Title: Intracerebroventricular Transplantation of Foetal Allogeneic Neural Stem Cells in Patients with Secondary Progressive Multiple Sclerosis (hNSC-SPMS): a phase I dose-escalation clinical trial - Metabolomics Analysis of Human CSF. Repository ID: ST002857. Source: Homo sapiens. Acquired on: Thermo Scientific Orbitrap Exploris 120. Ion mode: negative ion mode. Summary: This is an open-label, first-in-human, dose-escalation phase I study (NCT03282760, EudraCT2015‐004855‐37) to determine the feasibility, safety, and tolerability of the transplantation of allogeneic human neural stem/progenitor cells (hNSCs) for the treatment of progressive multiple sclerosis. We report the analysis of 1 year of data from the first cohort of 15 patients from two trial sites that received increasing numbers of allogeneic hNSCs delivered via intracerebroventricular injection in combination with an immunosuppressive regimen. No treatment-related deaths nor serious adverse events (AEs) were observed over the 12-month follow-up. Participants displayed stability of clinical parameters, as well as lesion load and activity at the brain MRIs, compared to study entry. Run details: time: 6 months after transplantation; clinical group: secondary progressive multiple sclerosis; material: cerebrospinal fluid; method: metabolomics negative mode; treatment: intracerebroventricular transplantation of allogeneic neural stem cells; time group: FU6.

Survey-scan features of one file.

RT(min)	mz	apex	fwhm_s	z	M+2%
2.37	515.4501	8.5e5	1	-	-
2.37	806.1348	4.8e5	2	1	55
2.37	342.1779	2.9e5	7	-	-
2.37	327.0942	2.3e5	1	-	-
2.37	860.5930	1.8e5	1	-	-
2.37	803.1604	1.8e5	3	-	-
2.37	116.9725	1.7e5	7	-	-
2.37	804.1611	1.6e5	2	1	-
2.37	789.1444	1.1e5	2	-	-
2.37	612.3857	8.1e4	3	-	-
2.37	886.6082	4.2e5	1	-	-
2.37	87.0088	2.0e5	8	-	-
2.37	309.1743	1.1e5	4	-	-
2.37	126.9359	1.0e5	4	-	-
2.37	559.0388	4.8e5	1	1	51
2.37	669.1750	2.5e5	4	-	-
2.37	586.0582	2.5e5	1	-	-
2.37	300.0303	1.0e5	2	-	-
2.37	612.3309	1.0e5	3	-	-
2.37	822.1164	9.4e4	1	-	-
2.37	485.2711	9.1e4	3	-	-
2.37	179.0350	7.7e4	1	-	-
2.38	635.0369	1.1e6	1	1	-
2.38	599.0603	9.7e5	1	1	-
2.38	445.1126	2.0e5	3	-	-
2.38	405.3042	1.4e5	7	-	-
2.38	497.0929	1.3e5	5	-	-
2.38	881.0823	9.7e4	2	-	-
2.38	277.0513	9.1e4	4	-	-
2.38	445.2391	1.1e6	16	-	-
2.38	519.1037	8.8e5	2	1	32
2.38	645.1303	7.1e5	2	1	77
2.38	510.3650	6.3e5	5	-	-
2.38	339.1999	5.8e5	11	-	-
2.38	439.0688	5.2e5	3	-	-
2.38	467.2323	2.7e5	8	-	-
2.38	512.3619	2.7e5	11	-	-
2.38	672.1491	2.7e5	2	1	-
2.38	589.3365	2.2e5	7	-	-
2.38	521.1372	1.8e5	8	-	-
2.38	373.0626	1.5e5	1	-	-
2.38	649.1252	1.4e5	1	-	-
2.38	534.3546	1.4e5	5	-	-
2.38	464.1136	1.3e5	2	-	-
2.38	579.1246	1.1e5	2	-	-
2.38	509.0101	8.9e4	2	-	-
2.38	135.0425	7.6e4	4	-	-
2.39	118.9269	1.3e6	9	-	-
2.39	325.1844	1.0e6	10	-	-
2.39	419.3016	4.1e5	1	-	-
2.39	275.0544	3.0e5	3	-	-
2.39	651.0861	1.8e5	3	-	-
2.39	359.0475	8.8e5	1	-	-
2.39	89.0244	6.5e5	4	-	-
2.39	282.9951	4.0e5	1	-	-
2.39	167.0201	3.3e5	2	-	-
2.39	297.2436	3.0e5	4	-	-
2.39	649.0890	2.6e5	2	-	-
2.39	527.2533	1.9e5	7	-	-
2.39	670.1757	1.4e5	3	-	-
2.40	450.0928	1.2e6	1	1	-
2.40	388.0961	1.0e6	1	-	-
2.40	169.0344	9.1e5	1	-	-
2.40	389.0939	7.2e5	1	-	-
2.40	265.1479	6.7e5	8	-	-
2.40	300.0257	6.4e5	2	-	-
2.40	247.0439	6.4e5	1	-	-
2.40	595.1017	6.0e5	3	1	28
2.40	150.9888	4.1e5	1	-	-
2.40	143.9914	2.9e5	2	-	-
2.40	486.9929	2.7e5	1	-	-
2.40	180.0337	2.6e5	5	-	-
2.40	74.9901	2.3e5	4	-	-
2.40	281.2484	2.1e5	2	-	-
2.40	588.3417	1.9e5	3	-	-
2.40	142.0203	1.6e5	2	-	-
2.40	391.2888	2.1e5	5	-	-
2.40	507.0856	1.6e5	2	-	-
2.40	117.0195	1.4e5	1	-	-
2.40	677.4492	1.4e5	6	-	-
2.41	407.2569	1.1e6	1	-	-
2.41	409.2543	3.9e5	1	-	-
2.41	82.9541	3.4e5	11	-	-
2.41	285.2436	2.4e5	2	-	-
2.41	88.0040	2.0e5	3	-	-
2.41	581.0313	6.5e5	1	-	-
2.41	821.1157	2.8e5	4	-	-
2.41	426.1877	1.4e5	1	-	-
2.41	503.0654	1.3e6	1	-	-
2.41	523.1164	1.2e6	1	-	-
2.41	228.9662	1.1e6	1	-	-
2.41	445.0846	8.8e5	1	-	-
2.41	302.0050	7.7e5	1	-	-
2.41	393.1046	2.0e5	2	-	-
2.42	306.9612	3.2e5	2	-	-
2.42	93.0206	1.4e5	8	-	-
2.42	437.0249	1.2e6	1	-	-
2.42	581.1040	1.2e6	1	1	21
2.42	539.0935	1.1e6	1	1	29
2.42	662.0562	6.6e5	1	1	-
2.42	531.0464	6.3e5	1	-	-
2.42	305.9636	4.3e5	1	-	-
2.42	527.0207	3.6e5	1	-	-
2.42	495.0487	3.5e5	2	-	-
2.42	232.9246	2.8e5	2	-	-
2.42	653.0864	2.7e5	1	-	-
2.42	674.0971	1.8e5	3	-	-
2.43	466.0891	2.6e5	1	-	-
2.43	241.0737	1.2e5	1	-	-
2.43	311.2017	8.4e5	1	-	-
2.43	241.0391	5.7e5	3	-	-
2.43	583.0288	4.3e5	1	-	-
2.43	299.0987	4.0e5	2	-	-
2.43	243.0534	3.4e5	2	-	-
2.43	661.0247	3.2e5	2	-	-
2.43	785.0536	2.2e5	2	-	-
2.43	617.4823	2.1e5	7	-	-
2.43	127.8974	1.7e5	2	-	-
2.43	277.1843	1.7e5	2	-	-
2.44	92.0216	1.1e6	2	-	-
2.44	317.0723	8.3e5	2	-	-
2.44	505.0515	6.6e5	4	1	24
2.44	465.3074	6.4e5	1	-	-
2.44	745.1183	6.0e5	3	-	-
2.44	782.0958	3.7e5	1	-	-
2.44	300.0435	3.5e5	2	-	-
2.44	156.9446	3.2e5	2	-	-
2.44	655.0679	3.0e5	3	-	-
2.44	534.3543	2.5e5	4	-	-
2.44	612.3866	2.1e5	2	-	-
2.44	321.0627	2.0e5	4	-	-
2.44	779.5173	2.0e5	5	-	-
2.44	115.0035	1.8e5	3	-	-
2.44	112.9993	1.4e5	3	-	-
2.44	250.1449	1.2e6	1	-	-
2.44	205.1598	1.1e6	1	-	-
2.44	167.0451	9.7e5	3	-	-
2.44	409.2725	8.6e5	1	-	-
2.44	300.0258	7.8e5	1	-	-
2.44	301.0232	4.6e5	1	-	-
2.44	93.0013	4.3e5	3	-	-
2.44	726.1787	3.8e5	3	1	-
2.44	611.3836	3.1e5	6	-	-
2.44	469.2926	2.8e5	3	-	-
2.44	165.0195	2.7e5	6	-	-
2.44	446.3569	2.7e5	3	-	-
2.44	611.3292	2.6e5	4	-	-
2.44	702.5973	2.6e5	5	-	-
2.44	316.0571	2.3e5	3	-	-
2.44	423.3062	2.3e5	2	-	-
2.44	169.8337	1.8e5	9	-	-
2.44	549.2893	1.8e5	4	-	-
2.44	955.1212	1.7e5	4	-	-
2.44	359.0838	1.4e5	3	-	-
2.44	390.0940	1.3e5	2	-	-
2.45	74.9908	9.5e5	5	-	-
2.45	298.0508	9.0e5	2	-	-
2.45	781.0948	3.3e5	2	-	-
2.45	784.0932	1.4e5	3	-	-
2.45	745.1377	1.1e5	1	-	-
2.45	677.4486	9.8e4	4	-	-
2.46	421.3091	4.9e5	3	1	-
2.46	483.0408	3.6e5	1	-	-
2.46	433.0120	3.0e5	3	-	-
2.46	751.1646	2.2e5	3	-	-
2.46	618.4847	8.9e4	3	-	-
2.46	445.3535	1.1e6	3	-	-
2.46	573.0910	9.6e5	2	1	54
2.46	433.0664	9.5e5	1	-	-
2.46	523.0621	8.5e5	1	1	24
2.46	523.1165	6.6e5	1	-	-
2.46	228.9661	6.2e5	1	-	-
2.46	445.0846	5.9e5	2	-	-
2.46	561.0358	3.7e5	2	-	-
2.46	560.0394	3.2e5	2	-	-
2.46	930.1331	2.4e5	4	-	-
2.46	822.1162	1.9e5	2	-	-
2.46	146.0347	1.2e5	2	-	-
2.46	731.0666	1.1e6	4	-	-
2.46	732.0665	1.0e6	1	1	21
2.46	409.2542	6.1e5	1	-	-
2.46	857.0929	5.9e5	2	1	66
2.46	587.3394	5.4e5	11	1	-
2.46	281.1735	3.8e5	1	-	-
2.46	417.2860	3.5e5	1	-	-
2.46	797.1265	1.8e5	1	-	-
2.46	823.1149	1.7e5	2	-	-
2.46	613.0758	1.7e5	1	-	-
2.46	673.0977	1.6e5	1	-	-
2.46	943.1841	1.5e5	1	-	-
2.46	563.2484	1.3e5	3	-	-
2.46	677.5497	1.3e5	8	-	-
2.46	138.8602	1.2e5	8	-	-
2.46	103.0037	1.1e5	6	-	-
2.47	529.4658	1.3e6	1	1	-
2.47	607.4433	7.8e5	1	1	-
2.47	136.8632	5.3e5	8	-	-
2.47	673.5629	4.9e5	1	-	-
2.47	224.8036	1.1e5	2	-	-
2.47	179.0563	1.1e5	4	-	-
2.47	114.9493	8.6e4	6	-	-
2.47	443.2590	7.6e4	6	-	-
2.47	299.2592	4.9e5	2	-	-
2.47	505.3749	1.9e5	1	-	-
2.47	889.6275	1.5e5	2	-	-
2.47	957.1517	7.4e4	2	-	-
2.48	147.9589	1.6e5	7	-	-
2.48	945.1824	1.3e5	5	1	-
2.48	101.0244	1.3e5	8	-	-
2.48	508.0309	1.1e5	4	-	-
2.48	481.3022	7.1e4	3	-	-
2.48	433.1028	1.3e6	2	1	17
2.48	431.0326	2.3e5	3	-	-
2.48	266.1513	8.7e4	3	-	-
2.48	159.9425	7.2e4	5	-	-
2.48	84.9512	7.1e4	3	-	-
2.49	316.0569	5.1e5	1	-	-
2.49	317.0547	3.7e5	2	-	-
2.49	785.0536	2.5e5	1	1	70
2.49	660.0272	1.8e5	1	-	-
2.49	248.5817	1.6e5	2	-	-
2.49	281.2486	1.3e5	5	-	-
2.49	430.1029	1.3e5	2	-	-
2.49	372.2940	1.0e5	5	-	-
2.49	71.0139	8.2e4	7	-	-
2.49	509.0102	7.8e4	2	-	-
2.49	586.5317	6.8e4	5	-	-
2.49	427.0673	9.1e5	2	1	-
2.49	376.2974	8.5e5	6	-	-
2.49	559.0387	7.2e5	1	-	-
2.49	450.0929	6.6e5	2	1	28
2.49	343.1709	4.2e5	7	1	-
2.49	375.0245	4.1e5	2	-	-
2.49	357.0682	3.3e5	1	-	-
2.49	463.1132	2.9e5	2	-	-
2.49	371.0658	2.9e5	4	1	-
2.49	659.0273	2.5e5	2	-	-
2.49	589.3363	2.3e5	8	-	-
2.49	586.0579	2.2e5	2	1	-
2.49	377.2902	2.1e5	5	-	-
2.49	167.8367	2.0e5	8	-	-
2.49	467.1234	1.6e5	2	-	-
2.49	275.0364	1.5e5	6	-	-
2.49	342.1779	1.5e5	2	-	-
2.49	562.0368	1.4e5	2	-	-
2.49	776.2031	1.4e5	1	-	-
2.49	526.2030	1.4e5	5	-	-
2.49	775.2020	1.3e5	2	-	-
2.49	277.1843	1.0e5	3	-	-
2.49	377.0213	1.0e5	1	-	-
2.49	397.2543	8.9e4	4	-	-
2.49	563.0326	8.8e4	2	-	-
2.49	279.1636	8.1e4	6	-	-
2.49	194.9059	7.0e4	5	-	-
2.49	367.2693	6.7e4	4	-	-
2.50	349.0552	2.2e5	6	-	-
2.50	306.1968	1.9e5	2	-	-
2.50	303.1814	1.9e5	1	-	-
2.50	129.0557	1.4e5	6	-	-
2.50	944.1847	9.5e4	4	-	-
2.50	471.2633	9.2e4	6	-	-
2.50	391.0912	9.0e4	2	-	-
2.50	418.3253	8.4e4	2	-	-
2.50	117.9327	8.2e4	4	-	-
2.50	693.3020	7.7e4	1	-	-
2.50	271.2279	3.7e5	1	-	-
2.50	269.2122	1.6e5	1	-	-
2.50	115.0764	9.8e4	1	-	-
2.50	80.0016	8.7e4	2	-	-
2.50	256.8464	8.6e4	5	-	-
2.50	474.3879	7.8e4	4	-	-
2.50	649.0525	7.4e4	1	-	-
2.50	115.0037	1.4e5	6	-	-
2.50	161.9136	1.3e5	6	-	-
2.50	174.8871	9.6e4	5	-	-
2.50	155.8742	6.8e4	4	-	-
2.51	493.0695	5.9e5	2	1	26
2.51	510.0597	5.4e5	2	1	14
2.51	221.1214	3.1e5	6	-	-
2.51	487.0340	2.7e5	2	1	-
2.51	579.1249	2.7e5	2	1	31
2.51	327.0942	2.3e5	1	-	-
2.51	289.1657	2.0e5	1	-	-
2.51	135.8948	1.6e5	5	-	-
2.51	115.0401	1.1e5	5	-	-
2.51	143.9914	1.1e5	6	-	-
2.51	462.1164	9.1e4	6	-	-
2.51	277.0333	7.9e4	4	-	-
2.51	509.0280	7.3e4	2	-	-
2.51	645.1304	1.0e6	3	1	68
2.51	357.0138	8.4e5	3	1	15
2.51	445.0848	4.3e5	3	1	-
2.51	723.1082	2.3e5	1	-	-
2.51	451.0578	2.1e5	2	-	-
2.51	157.1234	1.7e5	4	-	-
2.51	537.1143	1.4e5	3	-	-
2.51	127.8973	1.2e5	6	-	-
2.51	613.0757	1.2e5	2	-	-
2.51	655.0684	1.1e5	4	-	-
2.51	513.0877	1.1e5	1	-	-
2.51	451.2914	7.1e4	3	-	-
2.51	403.3248	7.0e4	5	-	-
2.51	135.0425	7.0e4	4	-	-
2.52	259.1191	3.2e5	1	-	-
2.52	385.1461	2.6e5	1	-	-
2.52	277.1297	2.3e5	1	-	-
2.52	520.3934	1.1e5	6	-	-
2.52	341.1740	1.1e6	8	-	-
2.52	555.4815	9.4e5	1	1	-
2.52	263.2016	8.7e5	1	-	-
2.52	633.0576	3.4e5	1	-	-
2.52	226.0073	3.3e5	2	-	-
2.52	573.0909	2.6e5	2	1	63
2.52	633.4588	2.5e5	1	-	-
2.52	227.0045	2.2e5	1	-	-
2.52	299.2017	2.0e5	1	-	-
2.52	341.2697	2.0e5	1	-	-
2.52	275.1500	2.0e5	1	-	-
2.52	593.4973	1.9e5	1	-	-
2.52	366.2176	1.7e5	2	-	-
2.52	672.1495	1.7e5	3	-	-
2.52	307.1891	1.7e5	1	-	-
2.52	705.0969	1.6e5	3	-	-
2.52	707.0940	1.5e5	2	1	-
2.52	600.1100	1.3e5	2	-	-
2.52	321.1740	1.3e5	1	-	-
2.52	593.1225	1.2e5	4	-	-
2.52	729.1420	9.4e4	2	-	-
2.52	699.5788	9.2e4	1	-	-
2.52	571.1116	8.2e4	5	-	-
2.52	433.0664	7.4e4	1	-	-
2.52	255.0877	7.0e4	3	-	-
2.52	678.5524	7.0e4	2	-	-
2.53	417.3406	5.2e5	6	-	-
2.53	597.0811	4.4e5	2	1	-
2.53	669.1206	3.4e5	2	1	32
2.53	66.0098	1.4e5	4	-	-
2.53	706.0977	1.2e5	2	-	-
2.53	143.1078	1.1e5	6	-	-
2.53	732.1158	9.0e4	2	-	-
2.53	377.2990	8.2e4	2	-	-
2.53	417.3221	1.8e5	6	-	-
2.53	329.2883	1.6e5	6	-	-
2.53	393.1046	9.5e4	3	-	-
2.53	809.0432	8.1e4	2	-	-
2.54	525.2012	3.1e5	6	-	-
2.54	171.1391	9.9e4	5	-	-
2.54	393.2960	8.4e4	5	-	-
2.54	347.2438	9.6e5	1	-	-
2.54	261.1343	2.5e5	1	-	-
2.54	227.2017	9.9e4	2	-	-
2.54	596.1021	9.7e4	2	-	-
2.54	156.9123	9.4e4	5	-	-
2.54	653.4591	8.3e4	5	-	-
2.54	227.0148	8.2e4	3	-	-
2.54	284.2676	7.9e4	5	-	-
2.54	590.3383	7.8e4	3	-	-
2.54	597.0984	6.9e4	2	-	-
2.55	575.0702	1.1e6	1	1	59
2.55	557.0595	8.9e5	1	1	61
2.55	567.0883	6.9e5	1	1	-
2.55	659.0813	5.8e5	1	1	35
2.55	602.0891	4.4e5	1	1	-
2.55	662.0561	4.2e5	1	1	37
2.55	716.9961	1.7e5	1	-	-
2.55	645.0655	1.5e5	1	-	-
2.55	509.0102	1.5e5	1	-	-
2.55	762.3291	1.4e5	1	-	-
2.55	157.0870	7.7e4	4	-	-
2.55	213.1860	9.7e5	2	1	-
2.55	575.1749	2.4e5	1	-	-
2.55	539.0931	1.1e5	2	-	-
2.55	201.9061	8.3e4	6	-	-
2.55	309.0837	9.3e4	1	-	-
2.55	160.9375	8.2e4	3	-	-
2.56	510.0596	9.5e5	1	1	25
2.56	487.0340	6.3e5	1	1	-
2.56	651.0858	5.9e5	1	1	-
2.56	226.0071	4.1e5	2	-	-
2.56	785.0536	3.8e5	1	1	65
2.56	659.0269	3.4e5	2	1	36
2.56	676.1079	2.9e5	1	-	-
2.56	103.0401	1.9e5	8	-	-
2.56	526.0589	1.3e5	1	-	-
2.56	669.2984	1.1e5	5	-	-
2.56	342.1728	7.8e4	4	-	-
2.57	673.0442	2.4e5	1	-	-
2.57	553.1091	8.1e5	1	-	-
2.57	545.0627	5.7e5	1	-	-
2.57	377.0035	5.6e5	1	-	-
2.57	371.0659	4.6e5	2	-	-
2.57	301.0233	3.8e5	2	-	-
2.57	318.9797	2.3e5	1	-	-
2.58	241.0392	1.4e6	2	-	-
2.58	727.0848	1.0e6	1	-	-
2.58	150.0092	9.9e5	1	-	-
2.58	725.0870	9.8e5	1	-	-
2.58	226.0616	9.1e5	1	-	-
2.58	91.0211	9.0e5	2	-	-
2.58	285.0652	8.8e5	1	-	-
